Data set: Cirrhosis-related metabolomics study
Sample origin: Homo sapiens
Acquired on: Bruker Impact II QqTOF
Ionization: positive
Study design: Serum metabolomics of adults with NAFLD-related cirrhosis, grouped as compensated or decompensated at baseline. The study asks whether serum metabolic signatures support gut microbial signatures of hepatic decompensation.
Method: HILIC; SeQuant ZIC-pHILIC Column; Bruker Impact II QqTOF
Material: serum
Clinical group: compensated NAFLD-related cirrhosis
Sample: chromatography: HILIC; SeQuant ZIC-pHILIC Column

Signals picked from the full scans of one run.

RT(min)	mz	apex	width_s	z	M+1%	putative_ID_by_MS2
9.35	86.096	3.2e5	21	1	6
9.35	183.086	3.0e4	21	1	6	C6H14O6 [M+H]+
9.35	189.124	1.5e4	12	-	-
9.35	760.581	1.0e4	39	1	44
9.35	165.077	5.1e3	12	-	-
9.35	759.827	4.2e3	21	2	92
9.35	147.066	3.9e3	12	-	-
9.35	663.314	3.6e3	12	2	65
9.35	129.055	3.1e3	12	-	-
9.35	810.597	2.7e3	30	1	55
9.35	352.171	2.7e3	9	-	-
9.40	132.102	8.0e5	21	1	6
9.40	223.093	3.5e4	12	1	10	C7H15N2O6+
9.40	758.569	2.5e4	42	1	53	PC 34:2, C42H80NO8P [M+H]+
9.40	209.092	1.8e4	12	1	13	C10H13N2O3+
9.40	750.846	1.7e4	15	-	-
9.40	685.301	1.4e4	15	2	77
9.40	354.187	1.3e4	12	-	-
9.40	619.752	1.2e4	24	2	70
9.40	786.599	8.8e3	36	1	56	PC 36:2, C44H84NO8P [M+H]+
9.40	784.583	7.9e3	30	1	43
9.40	704.578	7.9e3	39	1	33
9.40	693.811	7.1e3	15	2	78
9.40	192.066	6.3e3	15	-	-
9.40	663.269	3.2e3	24	1	32
9.40	728.815	3.2e3	12	2	66
9.40	628.265	2.7e3	21	2	62
9.45	175.108	9.2e4	12	-	-	C7H15N2O3+
9.45	182.049	1.0e4	9	-	-
9.45	312.165	5.1e3	18	-	-
9.45	129.102	4.6e3	15	-	-
9.45	686.806	4.2e3	18	-	-
9.45	675.543	2.5e3	81	-	-
9.50	118.087	7.3e5	12	1	5
9.50	72.081	2.6e5	12	-	-
9.50	165.055	6.8e4	9	-	-
9.50	136.076	4.9e4	9	-	-	C8H10NO+
9.50	258.110	4.7e4	12	-	-	C8H21NO6P+
9.50	585.272	2.4e4	12	1	39
9.50	368.279	6.0e3	12	-	-
